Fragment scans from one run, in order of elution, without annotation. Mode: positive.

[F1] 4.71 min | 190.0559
[
116.053[102]
144.049[143]
162.060[999]
179.015[21]
190.056[575]
]

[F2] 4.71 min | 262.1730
[
57.035[451]
81.072[144]
97.068[72]
99.083[999]
109.068[98]
111.084[88]
113.063[378]
123.084[71]
125.100[82]
127.079[973]
185.124[95]
209.124[90]
227.134[173]
245.146[86]
]

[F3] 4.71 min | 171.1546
[
55.056[259]
69.072[48]
71.931[47]
72.047[927]
83.088[370]
89.074[953]
89.943[132]
93.073[69]
100.115[54]
107.089[47]
107.954[41]
111.047[49]
111.084[214]
125.100[113]
125.965[43]
130.970[144]
148.971[37]
148.981[207]
153.095[45]
171.154[999]
]

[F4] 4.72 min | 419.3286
[
57.072[508]
71.088[999]
81.037[41]
85.104[541]
111.005[40]
121.031[43]
127.152[119]
149.028[927]
162.188[41]
236.005[46]
244.266[42]
]

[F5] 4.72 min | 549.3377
[
55.056[74]
79.057[63]
81.072[104]
93.073[128]
95.089[161]
105.073[129]
107.089[87]
108.015[119]
119.089[112]
121.105[69]
126.026[999]
131.090[110]
133.105[115]
145.106[135]
147.121[152]
149.137[62]
157.106[125]
159.121[205]
161.137[73]
168.043[55]
175.118[93]
183.123[56]
185.139[73]
187.156[56]
199.154[97]
208.070[128]
209.139[58]
211.154[121]
223.155[63]
225.170[59]
335.247[276]
353.257[172]
460.266[184]
478.276[503]
496.288[905]
514.296[134]
]

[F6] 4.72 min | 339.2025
[
55.056[39]
83.088[51]
124.080[79]
125.082[26]
126.095[36]
136.080[584]
164.076[999]
182.087[688]
211.122[27]
]

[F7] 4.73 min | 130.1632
[
57.072[74]
67.056[15]
71.931[25]
74.026[116]
74.099[96]
78.001[28]
84.047[21]
84.083[44]
86.099[21]
87.007[140]
88.115[513]
89.943[26]
113.967[44]
130.163[999]
]

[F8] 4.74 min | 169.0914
[
69.036[48]
79.057[147]
79.875[35]
81.072[622]
95.088[63]
109.032[45]
109.068[999]
111.048[258]
123.084[451]
127.079[83]
141.143[51]
151.043[90]
151.081[80]
169.092[57]
]

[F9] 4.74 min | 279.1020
[
52.893[18]
57.072[33]
72.962[20]
121.032[24]
149.028[657]
173.057[52]
201.052[273]
203.814[24]
219.063[380]
279.101[999]
]

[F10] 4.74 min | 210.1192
[
67.056[34]
81.072[22]
95.088[108]
96.084[88]
106.068[22]
110.064[78]
111.071[29]
122.100[41]
123.084[104]
124.080[999]
137.100[26]
138.096[26]
140.111[39]
164.112[182]
165.095[66]
167.099[46]
168.107[49]
192.108[124]
210.119[445]
]

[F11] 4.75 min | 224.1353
[
53.040[22]
56.944[17]
58.067[143]
60.083[94]
73.067[37]
77.041[34]
79.057[235]
91.057[185]
93.073[719]
95.052[42]
105.048[33]
113.967[46]
119.053[74]
121.069[235]
141.963[44]
155.979[36]
159.974[21]
165.060[438]
200.979[36]
224.135[999]
]

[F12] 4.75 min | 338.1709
[
55.056[29]
59.051[25]
79.057[37]
81.072[43]
96.084[156]
97.068[59]
110.063[156]
124.080[999]
125.087[436]
134.040[32]
136.080[102]
140.111[66]
164.075[119]
165.079[71]
166.092[67]
182.087[104]
183.090[64]
192.107[60]
210.119[335]
338.170[587]
]

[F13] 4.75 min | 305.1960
[
55.056[53]
67.056[41]
83.088[52]
95.088[76]
108.084[62]
110.100[26]
120.084[87]
121.092[93]
124.080[77]
126.095[31]
138.096[115]
162.096[49]
166.091[104]
180.107[999]
245.172[71]
305.194[115]
]

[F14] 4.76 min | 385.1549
[
81.072[31]
96.084[38]
120.084[55]
121.092[40]
124.079[277]
134.101[20]
136.080[38]
138.095[57]
162.096[43]
164.076[112]
165.078[28]
180.107[999]
182.087[99]
183.091[34]
183.121[20]
243.155[42]
303.180[422]
]

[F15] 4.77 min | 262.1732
[
57.035[447]
71.051[61]
81.072[115]
85.067[67]
99.083[999]
107.089[113]
109.068[86]
113.063[520]
121.105[59]
127.079[865]
163.116[52]
185.123[121]
209.123[69]
227.134[144]
236.009[57]
]

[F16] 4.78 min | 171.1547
[
55.056[284]
65.066[31]
67.056[45]
69.072[60]
72.047[999]
83.084[43]
83.088[336]
86.979[31]
89.074[966]
89.943[111]
93.073[113]
95.052[33]
96.961[34]
100.115[78]
107.089[82]
107.954[85]
111.047[54]
111.084[213]
112.905[35]
125.100[109]
130.971[106]
132.896[40]
135.085[40]
148.981[218]
153.096[41]
171.154[936]
]

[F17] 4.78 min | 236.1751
[
56.051[310]
57.035[51]
86.099[232]
87.103[59]
104.074[999]
105.076[125]
105.903[54]
133.109[228]
135.088[91]
139.984[51]
171.125[163]
191.018[57]
236.175[450]
]

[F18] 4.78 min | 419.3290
[
50.956[28]
57.072[510]
67.986[44]
71.088[999]
84.083[44]
85.104[562]
127.152[90]
149.028[931]
167.038[51]
211.110[43]
]

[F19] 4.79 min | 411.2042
[
72.083[38]
89.041[40]
89.110[37]
91.057[51]
97.089[27]
117.037[181]
119.053[87]
143.029[22]
143.123[21]
145.033[655]
147.049[532]
149.064[69]
150.910[20]
157.057[23]
174.938[20]
177.060[999]
218.123[24]
235.151[254]
248.135[31]
257.752[20]
265.163[212]
291.143[29]
411.204[91]
]

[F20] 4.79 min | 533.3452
[
55.056[72]
67.056[87]
81.072[161]
93.073[143]
95.088[127]
105.073[169]
107.089[146]
109.104[77]
119.089[115]
126.026[999]
131.089[125]
133.105[119]
143.090[102]
145.106[133]
147.121[168]
157.106[156]
159.122[234]
161.137[159]
169.106[124]
173.138[100]
177.133[77]
185.138[71]
199.155[143]
208.070[145]
209.139[104]
211.155[69]
213.171[166]
319.254[89]
336.250[90]
337.263[171]
354.259[103]
462.283[881]
479.279[158]
480.292[427]
497.292[98]
498.302[103]
]

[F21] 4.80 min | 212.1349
[
55.056[655]
59.010[38]
69.036[57]
69.072[57]
81.072[54]
83.088[999]
89.062[49]
97.104[117]
98.063[59]
110.063[49]
111.840[44]
124.116[107]
126.095[956]
138.132[198]
152.112[102]
166.128[76]
194.123[396]
212.135[655]
]

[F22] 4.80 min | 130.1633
[
51.081[13]
57.072[86]
73.970[14]
74.026[115]
74.099[97]
78.001[21]
84.083[54]
85.067[26]
86.099[24]
87.007[151]
88.115[491]
113.967[20]
130.163[999]
]

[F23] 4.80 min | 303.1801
[
96.084[74]
110.100[20]
120.085[77]
121.093[68]
124.080[346]
134.100[20]
138.096[95]
162.096[36]
180.107[999]
303.179[113]
]

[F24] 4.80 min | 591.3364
[
54.079[53]
66.952[57]
74.962[64]
81.072[112]
136.080[163]
164.076[199]
166.092[78]
180.108[91]
211.129[143]
212.137[109]
225.146[209]
225.998[65]
269.138[76]
275.888[71]
285.169[440]
343.175[780]
344.184[966]
467.255[211]
468.264[96]
535.619[73]
583.802[81]
591.336[999]
]

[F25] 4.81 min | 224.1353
[
53.040[20]
58.067[152]
60.083[92]
73.067[16]
79.057[226]
91.057[192]
93.073[687]
95.052[41]
103.057[37]
105.048[38]
113.967[32]
119.053[88]
121.069[202]
141.963[28]
155.980[21]
159.974[27]
165.060[424]
180.158[18]
181.097[14]
198.015[14]
200.979[27]
224.135[999]
]

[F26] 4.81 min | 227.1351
[
55.020[94]
55.056[70]
57.035[104]
67.056[141]
79.056[69]
81.072[172]
83.052[111]
93.073[156]
97.067[77]
99.083[128]
100.971[84]
105.073[80]
107.089[148]
109.068[331]
111.048[267]
111.084[92]
113.063[159]
121.105[500]
123.084[999]
125.099[65]
135.085[129]
139.115[107]
141.070[67]
145.106[143]
149.101[342]
153.132[130]
162.973[86]
163.117[233]
166.070[68]
167.112[115]
169.091[451]
173.102[113]
181.128[112]
191.112[179]
209.124[99]
227.134[159]
]

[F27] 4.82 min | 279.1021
[
57.072[39]
70.963[23]
72.959[22]
97.068[23]
121.032[42]
124.090[33]
141.014[27]
149.028[678]
173.056[44]
201.053[354]
201.245[25]
219.064[457]
279.102[999]
]

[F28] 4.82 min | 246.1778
[
53.940[35]
59.051[32]
67.056[37]
72.048[33]
74.033[43]
79.056[74]
81.072[326]
83.088[77]
85.067[143]
91.057[41]
95.089[49]
97.002[37]
107.089[229]
109.068[999]
109.104[40]
111.047[67]
119.089[41]
123.084[198]
123.121[306]
125.100[53]
127.079[48]
135.085[448]
143.112[42]
165.132[82]
169.091[657]
171.106[41]
175.118[131]
183.144[144]
187.102[56]
193.128[523]
211.139[258]
229.114[150]
229.151[196]
229.945[43]
]

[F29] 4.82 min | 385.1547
[
55.056[28]
83.088[32]
96.083[39]
120.084[46]
121.092[26]
124.079[263]
126.095[43]
138.096[79]
180.107[999]
243.156[52]
259.141[27]
303.179[399]
340.184[32]
]

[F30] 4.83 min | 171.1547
[
55.054[29]
55.056[212]
69.072[53]
72.047[990]
79.057[32]
83.088[318]
89.074[906]
89.943[109]
93.073[70]
100.115[35]
107.089[82]
107.954[57]
111.084[165]
120.137[33]
125.100[106]
130.970[133]
148.982[148]
171.155[999]
]

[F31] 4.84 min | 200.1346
[
55.056[179]
55.936[260]
69.036[48]
70.960[35]
72.939[60]
74.099[57]
83.088[450]
88.971[47]
90.951[44]
98.100[20]
107.954[35]
114.975[45]
126.095[999]
128.955[409]
135.950[122]
146.966[152]
153.961[69]
158.966[66]
176.977[77]
200.135[398]
]

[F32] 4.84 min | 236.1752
[
51.999[67]
56.052[317]
86.099[500]
87.103[160]
87.945[60]
104.074[999]
105.076[135]
133.108[145]
171.125[102]
174.826[73]
202.055[66]
212.908[63]
236.174[399]
]

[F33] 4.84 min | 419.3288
[
57.072[513]
71.088[960]
85.104[423]
99.881[42]
127.152[70]
149.028[999]
184.871[50]
228.278[44]
295.152[84]
300.764[43]
323.231[66]
340.257[75]
388.698[48]
]

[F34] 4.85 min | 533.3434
[
55.056[84]
79.057[60]
81.072[108]
91.057[54]
93.073[80]
95.088[94]
105.073[134]
107.089[145]
108.015[61]
109.104[76]
119.089[158]
121.105[88]
126.026[959]
131.090[88]
133.105[128]
135.121[62]
143.090[78]
145.106[99]
147.121[129]
157.106[100]
159.122[155]
161.138[112]
171.122[54]
173.138[67]
177.133[56]
185.139[67]
199.153[118]
208.070[77]
213.170[85]
227.149[55]
319.251[102]
337.263[205]
355.272[53]
462.281[651]
480.292[999]
498.302[64]
]

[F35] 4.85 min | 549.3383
[
67.056[56]
81.073[83]
85.067[55]
91.057[52]
93.073[82]
95.089[128]
105.073[68]
107.089[83]
108.015[62]
119.089[67]
121.105[67]
126.026[999]
131.090[61]
145.106[94]
147.121[100]
157.106[116]
159.121[99]
171.122[79]
173.137[73]
175.117[88]
197.139[67]
208.070[78]
211.155[71]
317.237[99]
335.246[215]
349.728[67]
353.258[169]
446.327[63]
460.264[310]
478.276[624]
496.287[679]
514.295[204]
]

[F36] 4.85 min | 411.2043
[
51.994[23]
72.083[56]
89.041[65]
89.109[44]
91.057[33]
107.052[29]
116.047[31]
117.037[195]
119.053[129]
145.033[601]
147.049[549]
149.065[75]
177.060[999]
218.124[52]
226.932[30]
235.151[253]
261.131[40]
265.162[281]
411.203[70]
]

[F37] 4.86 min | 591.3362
[
136.080[196]
164.076[186]
180.107[47]
211.129[88]
225.145[65]
269.136[27]
283.152[42]
343.175[999]
344.181[30]
466.247[84]
467.256[48]
591.335[365]
]

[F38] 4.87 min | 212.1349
[
55.056[650]
69.036[44]
69.072[34]
83.088[869]
97.104[96]
112.079[45]
123.049[34]
124.116[115]
125.100[48]
126.095[999]
138.132[138]
166.128[81]
194.123[371]
212.134[610]
]

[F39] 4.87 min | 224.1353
[
56.944[14]
58.067[131]
60.083[83]
77.041[26]
79.057[217]
91.057[199]
93.073[677]
95.052[47]
103.057[28]
105.048[30]
107.118[14]
113.967[40]
119.053[84]
121.069[242]
159.974[31]
165.060[394]
200.979[22]
224.135[999]
]

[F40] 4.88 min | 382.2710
[
53.072[54]
54.084[56]
67.057[70]
91.057[93]
93.073[83]
105.073[101]
119.089[114]
121.105[80]
131.090[96]
133.105[129]
137.143[67]
143.090[86]
145.106[209]
147.121[341]
153.846[90]
157.105[66]
159.122[125]
163.117[148]
174.870[86]
233.125[136]
234.858[74]
253.203[367]
254.210[199]
283.214[76]
311.210[211]
329.221[999]
347.232[246]
380.131[88]
382.270[140]
]

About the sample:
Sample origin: Mus musculus
Acquired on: Q Exactive
Project: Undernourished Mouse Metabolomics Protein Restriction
